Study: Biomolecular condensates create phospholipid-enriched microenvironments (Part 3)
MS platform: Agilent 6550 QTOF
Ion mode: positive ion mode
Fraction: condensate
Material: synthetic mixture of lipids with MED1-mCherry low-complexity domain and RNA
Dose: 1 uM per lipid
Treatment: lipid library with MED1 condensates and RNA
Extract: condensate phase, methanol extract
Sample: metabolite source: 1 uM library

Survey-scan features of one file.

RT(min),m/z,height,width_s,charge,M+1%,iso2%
25.46,219.101,6.7e3,12,-,-,-
25.46,213.111,6.4e3,39,-,-,-
25.46,291.159,5.4e3,8,-,-,-
25.46,344.214,5.3e3,11,-,-,-
25.46,97.063,3.9e3,11,-,-,-
25.48,239.160,2.5e4,101,-,-,-
25.48,291.264,1.4e4,74,-,-,-
25.48,213.147,1.3e4,73,-,-,-
25.48,207.172,8.3e3,28,-,-,-
25.48,64.014,7.2e3,32,-,-,-
25.48,249.145,6.0e3,27,-,-,-
25.48,241.145,4.5e3,14,-,-,-
25.48,207.100,4.2e3,24,-,-,-
25.48,413.265,3.6e3,28,-,-,-
25.48,229.151,3.5e3,12,-,-,-
25.50,149.022,3.5e4,390,1,10,-
25.50,162.098,2.1e4,156,-,-,-
25.50,331.186,1.4e4,45,1,21,-
25.50,273.181,6.3e3,34,-,-,-
25.50,313.242,4.9e3,10,-,-,-
25.50,239.231,4.7e3,34,-,-,-
25.50,292.273,3.9e3,27,-,-,-
25.50,185.116,3.8e3,21,-,-,-
25.51,347.181,4.0e4,45,1,21,-
25.51,155.068,1.8e4,167,-,-,-
25.51,267.157,1.7e4,102,-,-,-
25.51,137.058,1.4e4,63,-,-,-
25.51,259.200,1.4e4,37,-,-,-
25.51,267.193,1.0e4,57,-,-,-
25.51,334.169,8.2e3,29,-,-,-
25.51,247.225,7.7e3,45,-,-,-
25.51,239.197,7.2e3,27,-,-,-
25.51,231.170,5.3e3,25,-,-,-
25.51,278.260,4.8e3,16,-,-,-
25.51,199.132,4.2e3,22,-,-,-
25.51,205.117,4.2e3,20,-,-,-
25.51,190.107,4.2e3,22,-,-,-
25.51,263.123,4.0e3,5,-,-,-
25.51,286.235,3.4e3,12,-,-,-
25.51,115.074,3.3e3,14,-,-,-
25.51,231.132,3.2e3,11,-,-,-
25.53,241.214,1.3e4,53,-,-,-
25.53,313.196,1.1e4,21,-,-,-
25.53,163.073,1.1e4,68,-,-,-
25.53,280.161,9.7e3,51,-,-,-
25.53,175.110,9.4e3,59,-,-,-
25.53,104.991,7.3e3,18,-,-,-
25.53,233.188,6.2e3,21,-,-,-
25.53,163.109,5.3e3,27,-,-,-
25.53,139.108,3.7e3,8,-,-,-
25.53,324.187,3.4e3,16,-,-,-
25.53,166.057,3.2e3,22,-,-,-
25.53,139.074,3.0e3,21,-,-,-
25.55,209.078,1.4e4,51,-,-,-
25.55,245.187,1.1e4,49,-,-,-
25.55,327.224,1.1e4,25,-,-,-
25.56,273.218,1.5e4,56,-,-,-
25.56,198.156,6.9e3,14,-,-,-
25.56,253.242,5.2e3,12,-,-,-
25.56,367.990,4.7e3,23,-,-,-
25.56,257.072,4.6e3,14,-,-,-
25.56,298.202,4.3e3,13,-,-,-
25.56,107.068,3.5e3,23,-,-,-
25.56,675.465,3.2e3,22,-,-,-
25.56,323.259,2.8e3,6,-,-,-
25.58,354.243,6.0e3,34,-,-,-
25.58,153.052,3.6e3,7,-,-,-
25.58,270.140,3.1e3,11,-,-,-
25.58,301.248,3.1e3,13,-,-,-
25.59,278.264,4.6e3,16,-,-,-
25.59,425.299,4.0e3,25,-,-,-
25.59,151.075,3.4e3,21,-,-,-
25.59,244.190,3.3e3,21,-,-,-
25.59,284.263,3.0e3,10,-,-,-
25.61,337.060,1.4e4,29,-,-,-
25.61,351.077,1.4e4,32,-,-,-
25.61,256.188,5.3e3,21,-,-,-
25.61,306.264,3.2e3,6,-,-,-
25.61,391.282,2.3e3,9,-,-,-
25.61,288.237,2.0e3,4,-,-,-
25.63,239.126,8.5e3,8,-,-,-
25.63,345.203,3.6e3,13,-,-,-
25.63,301.175,3.4e3,20,-,-,-
25.63,324.264,2.4e3,8,-,-,-
25.63,159.071,2.4e3,8,-,-,-
25.63,286.207,2.2e3,6,-,-,-
25.64,368.226,6.2e3,39,-,-,-
25.64,665.149,3.1e3,11,-,-,-
25.64,101.022,2.8e3,17,-,-,-
25.64,341.313,2.2e3,6,-,-,-
25.66,115.084,3.5e3,10,-,-,-
25.66,651.133,3.4e3,13,-,-,-
25.66,295.261,3.4e3,10,-,-,-
25.66,314.201,3.0e3,16,-,-,-
25.66,324.272,2.9e3,9,-,-,-
25.66,153.055,2.8e3,15,-,-,-
25.66,353.158,1.9e3,8,-,-,-
25.68,629.151,8.2e3,25,-,-,-
25.70,331.222,3.4e3,5,-,-,-
25.70,42.032,3.3e3,12,-,-,-
25.70,286.229,3.2e3,7,-,-,-
25.70,263.162,3.1e3,10,-,-,-
25.70,156.073,3.0e3,18,-,-,-
25.71,117.112,1.2e4,20,-,-,-
25.71,643.167,7.2e3,21,-,-,-
25.71,327.261,4.6e3,21,-,-,-
25.71,215.092,3.9e3,14,-,-,-
25.71,246.169,3.2e3,16,-,-,-
25.71,275.198,3.0e3,19,-,-,-
25.71,244.225,2.6e3,19,-,-,-
25.71,317.282,2.6e3,18,-,-,-
25.71,344.013,2.6e3,16,-,-,-
25.73,271.223,3.4e3,22,-,-,-
25.73,155.143,2.4e3,9,-,-,-
25.73,657.183,2.3e3,6,-,-,-
25.73,241.106,2.1e3,13,-,-,-
25.74,271.201,6.0e3,16,-,-,-
25.74,715.489,5.4e3,34,-,-,-
25.74,342.196,4.0e3,7,-,-,-
25.74,747.478,3.7e3,23,-,-,-
25.74,191.178,2.6e3,6,-,-,-
25.74,260.206,2.2e3,12,-,-,-
25.76,270.206,6.4e3,12,-,-,-
25.76,226.186,5.0e3,12,-,-,-
25.76,233.115,3.0e3,21,-,-,-
25.76,260.184,2.7e3,12,-,-,-
25.76,240.129,2.0e3,9,-,-,-
25.78,285.211,9.6e3,45,-,-,-
25.78,368.260,4.4e3,22,-,-,-
25.78,415.244,4.0e3,25,-,-,-
25.78,192.108,3.2e3,19,-,-,-
25.78,375.017,2.5e3,12,-,-,-
25.78,133.098,2.4e3,12,-,-,-
25.79,119.087,8.9e3,30,-,-,-
25.79,367.051,8.8e3,18,-,-,-
25.79,123.079,5.8e3,31,-,-,-
25.79,681.123,5.3e3,13,-,-,-
25.79,667.108,4.4e3,18,-,-,-
25.79,248.138,2.6e3,5,-,-,-
25.81,155.105,7.8e3,41,-,-,-
25.81,306.266,3.5e3,12,-,-,-
25.81,245.149,2.9e3,15,-,-,-
25.81,286.173,2.7e3,11,-,-,-
25.81,146.080,2.3e3,9,-,-,-
25.83,177.086,2.5e4,189,-,-,-
25.83,195.172,6.4e3,38,-,-,-
25.83,233.153,4.4e3,22,-,-,-
25.83,217.082,4.0e3,25,-,-,-
25.83,299.194,3.8e3,6,-,-,-
25.83,451.315,3.7e3,21,-,-,-
25.83,169.122,3.5e3,13,-,-,-
25.83,157.121,3.5e3,17,-,-,-
25.83,673.157,2.8e3,7,-,-,-
25.83,188.093,2.6e3,10,-,-,-
25.83,354.307,2.4e3,20,-,-,-
25.84,379.181,4.2e4,22,1,16,-
25.84,337.211,1.4e4,31,-,-,-
25.84,353.035,1.3e4,20,-,-,-
25.84,250.112,5.0e3,17,-,-,-
25.84,153.128,4.2e3,19,-,-,-
25.84,385.131,4.2e3,26,-,-,-
25.84,180.108,3.1e3,17,-,-,-
25.84,159.074,2.9e3,13,-,-,-
25.84,139.093,2.8e3,11,-,-,-
25.84,646.129,2.8e3,8,-,-,-
25.84,216.130,2.6e3,16,-,-,-
25.86,381.237,2.0e4,33,1,24,-
25.86,187.071,1.9e4,15,-,-,-
25.86,149.128,1.2e4,10,-,-,-
25.86,121.050,1.0e4,52,-,-,-
25.86,173.090,1.0e4,20,-,-,-
25.86,189.087,1.0e4,12,-,-,-
25.86,309.285,6.6e3,23,-,-,-
25.86,363.318,5.7e3,28,-,-,-
25.86,462.115,5.6e3,15,-,-,-
25.86,401.209,4.8e3,17,-,-,-
25.86,683.083,4.5e3,11,-,-,-
25.86,355.292,4.3e3,22,-,-,-
25.86,319.161,4.2e3,13,-,-,-
25.86,347.296,4.1e3,23,-,-,-
25.86,410.998,3.5e3,17,-,-,-
25.86,247.094,3.2e3,17,-,-,-
25.86,412.285,2.5e3,12,-,-,-
25.88,461.357,1.9e4,89,1,33,-
25.88,367.256,1.6e4,75,-,-,-
25.88,129.101,9.0e3,17,-,-,-
25.88,349.305,7.0e3,26,-,-,-
25.88,229.086,6.1e3,40,-,-,-
25.88,697.097,4.8e3,9,-,-,-
25.88,322.293,4.7e3,29,-,-,-
25.88,88.074,4.6e3,19,-,-,-
25.88,327.296,4.2e3,18,-,-,-
25.88,387.250,2.8e3,10,-,-,-
25.89,359.083,4.5e4,8,1,14,-
25.89,184.143,3.8e4,9,-,-,-
25.89,198.158,3.1e4,11,-,-,-
25.89,369.009,2.0e4,4,-,-,-
25.89,206.140,2.0e4,5,-,-,-
25.89,263.104,1.5e4,17,-,-,-
25.89,383.025,1.5e4,4,-,-,-
25.89,139.121,1.3e4,6,-,-,-
25.89,147.112,1.2e4,11,-,-,-
25.89,38.961,1.2e4,7,-,-,-
25.89,255.179,8.1e3,6,-,-,-
25.89,242.283,7.2e3,8,-,-,-
25.89,130.097,6.7e3,11,-,-,-
25.89,212.174,6.1e3,18,-,-,-
25.89,699.057,5.8e3,6,-,-,-
25.89,713.071,5.5e3,4,-,-,-
25.89,400.258,4.3e3,6,-,-,-
25.89,390.990,3.5e3,7,-,-,-
25.91,88.111,4.0e4,4,-,-,-
25.91,363.155,3.4e4,19,1,20,-
25.91,116.142,3.4e4,4,-,-,-
25.91,178.122,3.1e4,4,-,-,-
25.91,331.129,3.0e4,10,-,-,-
25.91,192.137,2.9e4,4,-,-,-
25.91,349.139,2.9e4,23,1,24,-
25.91,130.158,2.8e4,5,-,-,-
25.91,124.111,2.5e4,4,-,-,-
25.91,176.139,2.4e4,18,-,-,-
25.91,128.117,2.0e4,4,-,-,-
25.91,110.095,1.8e4,4,-,-,-
25.91,138.126,1.8e4,4,-,-,-
25.91,122.095,1.6e4,9,-,-,-
25.91,125.107,1.6e4,4,-,-,-
25.91,201.086,1.4e4,14,-,-,-
25.91,97.074,1.4e4,4,-,-,-
25.91,113.105,1.3e4,4,-,-,-
25.91,115.085,1.3e4,4,-,-,-
25.91,661.100,1.3e4,7,-,-,-
25.91,109.073,1.0e4,4,-,-,-
25.91,675.116,8.9e3,8,-,-,-
25.91,225.052,7.4e3,11,-,-,-
25.91,411.285,7.0e3,26,-,-,-
25.91,60.078,7.0e3,6,-,-,-
25.91,196.143,5.8e3,7,-,-,-
25.91,166.093,5.5e3,30,-,-,-
25.91,101.106,5.2e3,4,-,-,-
25.91,128.080,5.0e3,5,-,-,-
25.91,230.179,4.6e3,8,-,-,-
25.91,143.080,4.5e3,20,-,-,-
25.91,150.128,4.4e3,5,-,-,-
25.91,383.965,3.9e3,9,-,-,-
25.93,330.226,4.4e4,4,-,-,-
25.93,350.267,3.5e4,4,-,-,-
25.93,366.262,3.1e4,5,-,-,-
25.93,398.288,2.8e4,4,-,-,-
25.93,324.218,2.6e4,4,-,-,-
25.93,298.236,2.2e4,5,-,-,-
25.93,260.185,8.7e3,6,-,-,-
25.93,296.293,7.9e3,7,-,-,-
25.93,395.253,5.5e3,4,-,-,-
25.93,151.120,4.4e3,10,-,-,-
25.94,271.204,2.1e4,16,-,-,-
25.94,645.125,1.3e4,13,-,-,-
25.94,659.140,9.8e3,5,-,-,-
25.96,347.009,7.3e3,8,-,-,-
25.96,229.148,6.1e3,7,-,-,-
25.98,155.065,3.1e4,18,-,-,-
25.98,273.215,1.7e4,20,-,-,-
25.98,245.184,1.5e4,17,-,-,-
25.98,195.169,1.3e4,17,-,-,-
25.98,241.140,9.5e3,21,-,-,-
25.98,250.182,8.8e3,17,-,-,-
25.98,643.166,8.3e3,17,-,-,-
25.98,157.082,8.1e3,8,-,-,-
25.98,243.164,7.7e3,6,-,-,-
25.98,97.061,7.6e3,9,-,-,-
25.98,355.222,7.5e3,36,-,-,-
25.99,285.165,2.7e4,18,-,-,-
25.99,247.125,2.4e4,18,-,-,-
25.99,163.070,2.3e4,18,-,-,-
25.99,259.194,1.9e4,15,-,-,-
25.99,153.086,1.8e4,17,-,-,-
25.99,173.085,1.1e4,5,-,-,-
25.99,229.174,1.0e4,32,-,-,-
25.99,281.244,9.8e3,17,-,-,-
25.99,137.092,7.8e3,11,-,-,-
25.99,167.068,6.9e3,8,-,-,-
26.01,268.223,1.2e4,17,-,-,-
26.01,211.164,1.2e4,20,-,-,-
26.01,267.225,1.1e4,20,-,-,-
26.01,335.145,8.9e3,14,-,-,-
26.01,331.183,8.7e3,17,-,-,-
26.01,274.199,8.6e3,18,-,-,-
26.01,342.193,8.3e3,5,-,-,-
26.03,299.157,2.8e4,18,1,24,-
26.03,333.162,2.4e4,19,-,-,-
26.03,214.085,1.7e4,17,-,-,-
26.03,256.186,1.4e4,21,-,-,-
26.03,283.261,1.4e4,8,-,-,-
26.03,281.171,1.3e4,12,-,-,-
26.03,242.170,1.3e4,17,-,-,-
26.03,270.174,1.3e4,7,-,-,-
26.03,240.161,1.3e4,17,-,-,-
26.03,217.116,1.2e4,17,-,-,-
26.03,344.211,8.6e3,24,-,-,-
26.03,243.192,6.8e3,11,-,-,-
26.04,296.213,3.6e4,18,-,-,-
26.04,204.108,3.3e4,17,-,-,-
26.04,328.207,3.0e4,18,-,-,-
26.04,342.222,2.9e4,17,-,-,-
26.04,137.055,2.9e4,17,-,-,-
26.04,183.096,2.2e4,18,-,-,-
26.04,175.106,1.7e4,19,-,-,-
26.04,210.115,1.5e4,17,-,-,-
26.04,247.200,1.3e4,17,-,-,-
26.04,109.060,1.1e4,17,-,-,-
26.04,181.153,1.1e4,17,-,-,-
26.04,305.264,8.5e3,8,-,-,-
26.07,263.231,4.6e4,17,-,-,-
26.07,346.007,4.4e4,38,-,-,-
26.07,249.216,3.7e4,17,-,-,-
26.07,241.211,2.6e4,17,-,-,-
26.07,205.153,2.3e4,20,-,-,-
26.07,303.195,2.3e4,17,-,-,-
26.07,205.081,2.3e4,17,-,-,-
26.07,171.096,1.7e4,18,-,-,-
26.07,211.092,1.7e4,21,-,-,-
26.07,123.039,1.7e4,17,-,-,-
26.07,289.243,1.5e4,17,-,-,-
26.07,211.127,1.2e4,18,-,-,-
26.07,163.106,1.2e4,18,-,-,-
26.07,253.241,1.1e4,17,-,-,-
26.07,261.179,1.1e4,17,-,-,-
26.07,190.102,1.0e4,18,-,-,-
26.07,239.228,1.0e4,18,-,-,-
26.07,281.205,9.7e3,17,-,-,-
26.07,167.065,9.1e3,17,-,-,-
26.07,344.206,8.7e3,8,-,-,-
26.07,297.274,7.2e3,16,-,-,-
26.07,199.128,6.8e3,8,-,-,-
26.09,149.054,4.1e4,17,-,-,-
26.09,249.179,3.9e4,17,-,-,-
26.09,291.260,2.3e4,18,-,-,-
26.09,341.192,2.1e4,17,-,-,-
26.09,267.189,2.1e4,18,-,-,-
26.09,269.242,2.0e4,17,-,-,-
26.09,179.065,1.7e4,17,-,-,-
26.09,287.230,1.6e4,17,-,-,-
26.09,339.225,1.5e4,10,-,-,-
26.09,292.194,1.4e4,17,-,-,-
26.09,282.239,1.4e4,17,-,-,-
26.09,181.117,1.3e4,18,-,-,-
26.09,185.148,1.3e4,15,-,-,-
26.09,253.172,1.3e4,17,-,-,-
26.09,340.209,1.3e4,18,-,-,-
26.09,275.231,1.2e4,21,-,-,-
26.09,281.169,1.2e4,12,-,-,-
26.09,99.039,1.1e4,17,-,-,-
26.09,122.091,1.0e4,18,-,-,-
26.09,111.076,1.0e4,17,-,-,-
26.09,275.159,1.0e4,12,-,-,-
26.09,217.153,8.7e3,17,-,-,-
26.09,241.173,8.1e3,21,-,-,-
26.09,149.091,7.1e3,11,-,-,-
26.11,263.237,4.7e4,18,1,24,-
26.11,224.129,3.2e4,18,-,-,-
26.11,342.228,2.8e4,18,-,-,-
26.11,347.184,2.8e4,18,-,-,-
26.11,333.168,2.5e4,18,-,-,-
26.11,241.217,2.4e4,20,-,-,-
26.11,183.102,2.4e4,18,-,-,-
26.11,315.145,2.3e4,9,-,-,-
26.11,255.159,2.2e4,18,-,-,-
26.11,195.139,1.9e4,18,-,-,-
26.11,358.224,1.4e4,18,-,-,-
26.11,181.123,1.3e4,18,-,-,-
26.11,163.111,1.1e4,18,-,-,-
26.11,170.129,1.0e4,14,-,-,-
26.11,243.170,9.0e3,8,-,-,-
26.12,267.153,4.3e4,18,1,17,-
26.12,279.186,4.2e4,18,-,-,-
26.12,267.118,4.0e4,17,-,-,-
26.12,327.202,3.4e4,19,-,-,-
26.12,163.034,3.3e4,17,-,-,-
26.12,323.130,3.1e4,22,-,-,-
26.12,227.195,2.7e4,17,-,-,-
26.12,323.180,2.5e4,17,-,-,-
26.12,155.101,1.7e4,17,-,-,-
26.12,127.070,1.7e4,17,-,-,-
26.12,314.091,1.5e4,17,-,-,-
26.12,358.218,1.5e4,20,-,-,-
26.12,269.203,1.2e4,14,-,-,-
26.12,255.188,9.3e3,17,-,-,-
26.12,143.074,8.5e3,9,-,-,-
26.12,105.029,8.5e3,18,-,-,-
26.14,115.034,4.4e4,17,-,-,-
26.14,174.071,3.3e4,18,-,-,-
26.14,107.044,3.1e4,17,-,-,-
26.14,201.107,1.2e4,20,-,-,-
26.14,251.123,1.2e4,17,-,-,-
26.14,270.170,1.2e4,12,-,-,-
26.14,133.045,1.0e4,17,-,-,-
26.14,137.090,9.5e3,12,-,-,-
26.14,102.086,9.5e3,17,-,-,-
26.14,317.051,8.7e3,14,-,-,-
26.14,270.138,8.6e3,18,-,-,-
26.14,327.074,8.5e3,17,-,-,-
